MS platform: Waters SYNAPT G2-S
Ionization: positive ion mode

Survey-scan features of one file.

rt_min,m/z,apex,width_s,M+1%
9.14,121.064,2.4e2,7,-
9.14,266.149,1.6e2,19,-
9.14,193.123,1.3e2,6,-
9.14,148.954,1.1e2,24,-
9.16,278.888,1.7e2,37,-
9.16,183.194,9.8e1,16,-
9.17,274.897,1.6e2,16,-
9.17,215.125,1.3e2,10,-
9.17,259.872,1.2e2,8,-
9.17,252.143,1.1e2,11,-
9.17,167.927,1.1e2,14,-
9.17,132.103,1.0e2,7,-
9.17,217.936,8.2e1,13,-
9.19,140.963,2.3e2,10,-
9.19,196.133,1.7e2,9,-
9.19,175.131,1.1e2,12,-
9.19,309.204,1.1e2,13,-
9.19,216.930,1.1e2,16,-
9.19,240.891,8.7e1,8,-
9.19,217.869,8.1e1,14,-
9.21,276.908,1.9e2,15,-
9.21,290.889,1.7e2,77,-
9.21,200.971,1.6e2,14,-
9.21,174.951,1.6e2,26,-
9.21,414.269,1.3e2,24,-
9.21,198.932,1.3e2,11,-
9.21,184.940,1.3e2,18,-
9.21,179.127,8.7e1,8,-
9.21,135.044,7.4e1,7,-
9.23,190.962,1.1e2,11,-
9.23,152.929,1.1e2,12,-
9.23,210.951,1.0e2,33,-
9.24,300.061,2.2e2,7,-
9.24,225.042,2.1e2,13,-
9.24,277.076,2.0e2,12,-
9.24,145.101,1.8e2,8,-
9.26,159.013,1.8e2,63,-
9.26,136.990,1.7e2,26,-
9.26,318.869,1.4e2,10,-
9.26,226.894,1.2e2,22,-
9.26,230.955,1.2e2,7,-
9.26,194.941,1.1e2,11,-
9.26,220.060,1.1e2,9,-
9.26,139.050,1.1e2,14,-
9.26,193.940,1.1e2,8,-
9.29,152.979,2.0e2,36,-
9.29,116.964,1.8e2,20,-
9.29,159.946,1.4e2,46,-
9.29,127.980,1.4e2,12,-
9.29,184.993,1.2e2,7,-
9.29,226.925,1.2e2,34,-
9.29,258.904,1.2e2,14,-
9.29,188.936,1.1e2,12,-
9.29,180.906,9.7e1,7,-
9.29,254.891,8.6e1,15,-
9.30,203.003,1.7e2,9,-
9.30,154.931,1.6e2,11,-
9.30,279.154,1.2e2,13,-
9.30,230.929,1.2e2,20,-
9.30,250.961,1.1e2,18,-
9.30,195.911,1.0e2,17,-
9.30,182.980,8.9e1,10,-
9.32,233.070,1.1e2,13,-
9.32,148.953,1.0e2,7,-
9.32,141.071,1.0e2,13,-
9.32,164.079,9.7e1,13,-
9.32,156.077,9.4e1,13,-
9.34,153.066,1.3e2,13,-
9.34,191.085,1.2e2,9,-
9.34,209.011,1.1e2,7,-
9.34,229.236,1.0e2,21,-
9.34,167.033,9.4e1,12,-
9.35,269.917,1.4e2,23,-
9.35,186.185,1.4e2,9,-
9.35,146.959,1.2e2,6,-
9.35,174.933,9.6e1,25,-
9.35,257.881,8.7e1,9,-
9.37,296.845,2.1e2,13,-
9.37,158.973,2.1e2,17,-
9.37,111.024,1.8e2,12,-
9.37,274.878,1.7e2,26,-
9.37,171.978,1.5e2,11,-
9.37,236.878,1.4e2,73,-
9.37,142.963,1.3e2,25,-
9.37,262.861,1.3e2,12,-
9.37,232.887,1.1e2,6,-
9.37,166.929,1.0e2,14,-
9.37,162.878,9.1e1,7,-
9.37,201.898,8.0e1,8,-
9.39,234.951,2.3e2,34,-
9.39,211.941,1.9e2,9,-
9.39,272.880,1.9e2,8,-
9.39,245.864,1.6e2,16,-
9.39,178.949,1.5e2,7,-
9.39,260.917,1.4e2,14,-
9.39,198.909,1.3e2,11,-
9.39,210.972,1.3e2,6,-
9.39,179.909,1.3e2,7,-
9.39,318.865,1.2e2,22,-
9.39,198.917,1.2e2,5,-
